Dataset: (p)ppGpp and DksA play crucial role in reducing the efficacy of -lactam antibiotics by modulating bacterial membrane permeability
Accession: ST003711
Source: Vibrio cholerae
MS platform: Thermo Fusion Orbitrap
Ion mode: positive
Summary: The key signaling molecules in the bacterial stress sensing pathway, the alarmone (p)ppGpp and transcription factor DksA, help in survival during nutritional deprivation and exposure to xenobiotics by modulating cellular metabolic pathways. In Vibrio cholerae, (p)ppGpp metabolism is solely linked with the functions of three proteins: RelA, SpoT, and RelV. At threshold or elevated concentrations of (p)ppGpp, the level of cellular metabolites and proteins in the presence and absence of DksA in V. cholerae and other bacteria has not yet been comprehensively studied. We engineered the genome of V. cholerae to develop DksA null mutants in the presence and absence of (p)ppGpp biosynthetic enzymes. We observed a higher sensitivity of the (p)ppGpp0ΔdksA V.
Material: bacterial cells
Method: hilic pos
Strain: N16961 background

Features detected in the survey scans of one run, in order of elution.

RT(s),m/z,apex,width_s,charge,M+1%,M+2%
1025,218.0336,1.6e4,248,-,-,-
1027,136.1050,1.1e4,746,-,-,-
1030,195.1228,1.3e4,25,-,-,-
1030,326.8515,6.8e3,373,-,-,-
1030,126.0914,6.6e3,30,-,-,-
1032,386.6939,6.6e3,80,-,-,-
1034,177.1121,6.9e3,78,-,-,-
1036,96.0445,6.0e3,199,-,-,-
1038,360.7171,6.9e3,130,-,-,-
1038,123.1169,6.6e3,176,-,-,-
1039,221.1536,8.6e3,264,-,-,-
1039,280.9497,6.5e3,73,-,-,-
1039,286.7766,6.1e3,55,-,-,-
1041,286.2377,9.2e3,71,-,-,-
1041,484.0761,6.0e3,57,-,-,-
1043,195.1228,1.1e4,11,-,-,-
1045,110.0601,7.8e3,282,-,-,-
1045,199.1329,6.1e3,190,-,-,-
1048,116.0166,1.9e4,524,-,-,-
1048,99.1169,9.0e3,428,-,-,-
1052,372.8300,7.6e3,121,-,-,-
1052,256.1908,6.9e3,179,-,-,-
1052,345.0871,5.9e3,170,-,-,-
1054,227.2006,8.3e3,193,-,-,-
1054,128.1071,6.3e3,87,-,-,-
1054,484.5559,6.3e3,101,-,-,-
1055,195.9770,7.6e3,128,-,-,-
1057,99.0554,6.4e3,126,-,-,-
1059,217.2162,9.6e3,153,-,-,-
1059,284.8054,6.4e3,142,-,-,-
1059,352.7619,6.2e3,60,-,-,-
1061,201.0264,7.8e3,367,-,-,-
1061,186.0431,6.7e3,190,-,-,-
1062,170.0965,1.5e4,348,-,-,-
1062,162.0761,7.5e3,410,-,-,-
1062,173.1172,7.0e3,302,-,-,-
1062,122.0601,6.8e3,300,-,-,-
1062,158.0812,6.0e3,82,-,-,-
1064,264.2534,1.8e4,737,-,-,-
1064,255.2319,1.3e4,154,-,-,-
